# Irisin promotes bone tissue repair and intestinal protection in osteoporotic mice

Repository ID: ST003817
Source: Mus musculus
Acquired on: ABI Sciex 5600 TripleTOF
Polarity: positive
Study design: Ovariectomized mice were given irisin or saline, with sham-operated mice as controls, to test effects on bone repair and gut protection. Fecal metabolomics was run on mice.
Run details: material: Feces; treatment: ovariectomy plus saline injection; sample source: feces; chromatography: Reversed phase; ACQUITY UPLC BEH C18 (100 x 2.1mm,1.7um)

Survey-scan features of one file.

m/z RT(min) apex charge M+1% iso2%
159.1129 1.43 1.2e6 - - -
303.1665 1.43 1.0e6 - - -
308.1343 1.43 1.0e6 - - -
254.1613 1.43 9.5e5 - - -
133.0995 1.44 7.8e6 - - -
258.1339 1.44 3.5e6 - - -
230.1389 1.44 3.3e6 - - -
212.1031 1.44 3.2e6 - - -
210.0764 1.44 1.3e6 - - -
312.1557 1.44 1.3e6 - - -
195.0766 1.44 1.1e6 - - -
296.1599 1.45 8.0e6 1 13 -
238.1075 1.45 3.6e6 - - -
294.1722 1.45 3.5e6 - - -
294.1411 1.45 2.9e6 - - -
320.1453 1.45 1.2e6 - - -
260.1245 1.45 1.1e6 - - -
734.2707 1.45 1.0e6 - - -
116.1072 1.45 9.7e5 - - -
208.1007 1.45 9.1e5 - - -
255.1705 1.46 3.5e6 - - -
457.2111 1.46 2.5e6 - - -
625.1591 1.46 1.0e6 - - -
302.2075 1.46 1.0e6 - - -
267.0977 1.46 9.1e5 - - -
132.1088 1.47 7.8e6 - - -
198.0762 1.47 2.9e6 - - -
132.1140 1.47 2.1e6 - - -
160.0969 1.48 3.3e6 - - -
88.0398 1.48 1.6e6 - - -
521.1742 1.48 9.5e5 - - -
140.0819 1.49 7.7e6 - - -
208.1082 1.49 2.7e6 - - -
153.0659 1.49 1.2e6 - - -
165.0913 1.49 1.0e6 - - -
244.2022 1.50 5.9e6 1 13 -
284.1720 1.50 1.7e6 - - -
103.0393 1.50 1.6e6 - - -
129.0913 1.50 1.0e6 - - -
238.1553 1.50 1.0e6 - - -
86.0607 1.52 5.3e6 - - -
153.0539 1.52 3.2e6 - - -
237.0871 1.52 2.3e6 - - -
176.1283 1.52 2.2e6 - - -
535.2013 1.52 1.1e6 - - -
129.1277 1.52 9.7e5 - - -
135.0302 1.53 1.0e6 - - -
296.1166 1.54 2.4e6 - - -
137.0378 1.54 2.3e6 - - -
292.1030 1.54 2.0e6 - - -
277.0933 1.54 1.3e6 - - -
273.1083 1.54 9.8e5 - - -
83.0861 1.54 9.3e5 - - -
107.0859 1.54 9.2e5 - - -
520.1901 1.55 9.3e6 1 24 -
546.2408 1.55 7.0e6 1 23 -
218.1390 1.55 6.9e6 1 13 -
100.0842 1.55 6.1e6 - - -
203.1392 1.55 4.9e6 - - -
291.0493 1.55 3.7e6 - - -
160.1080 1.55 1.8e6 - - -
344.1818 1.55 1.4e6 - - -
275.0754 1.56 2.3e6 - - -
205.1953 1.56 1.6e6 - - -
445.1205 1.56 1.4e6 - - -
191.1108 1.56 9.1e5 - - -
375.2129 1.57 5.3e6 1 22 -
369.1410 1.57 3.6e6 - - -
125.9864 1.57 2.8e6 - - -
279.1595 1.57 2.4e6 - - -
143.0340 1.57 2.4e6 - - -
82.0738 1.57 2.2e6 - - -
221.1901 1.57 2.1e6 - - -
247.1373 1.57 1.1e6 - - -
278.1061 1.57 1.1e6 - - -
199.1695 1.57 9.1e5 - - -
113.0237 1.57 9.1e5 - - -
494.2109 1.58 5.1e6 1 30 -
284.1972 1.58 1.6e6 - - -
119.0356 1.58 1.4e6 - - -
203.1797 1.58 1.1e6 - - -
113.9640 1.59 4.1e6 - - -
203.0816 1.59 1.1e6 - - -
84.9603 1.59 1.1e6 - - -
246.2066 1.59 1.0e6 - - -
166.0500 1.59 1.0e6 - - -
173.1286 1.59 9.9e5 - - -
155.0816 1.60 5.1e6 - - -
141.9587 1.60 4.2e6 - - -
91.0395 1.60 1.4e6 - - -
95.0608 1.60 9.4e5 - - -
307.1225 1.62 8.4e6 1 15 -
253.0827 1.62 6.5e6 1 14 -
222.0799 1.62 3.3e6 - - -
221.0922 1.62 2.7e6 - - -
139.1231 1.62 1.3e6 - - -
193.1339 1.62 1.2e6 - - -
97.1016 1.62 1.1e6 - - -
274.1765 1.62 9.7e5 - - -
140.0343 1.63 7.8e6 - - -
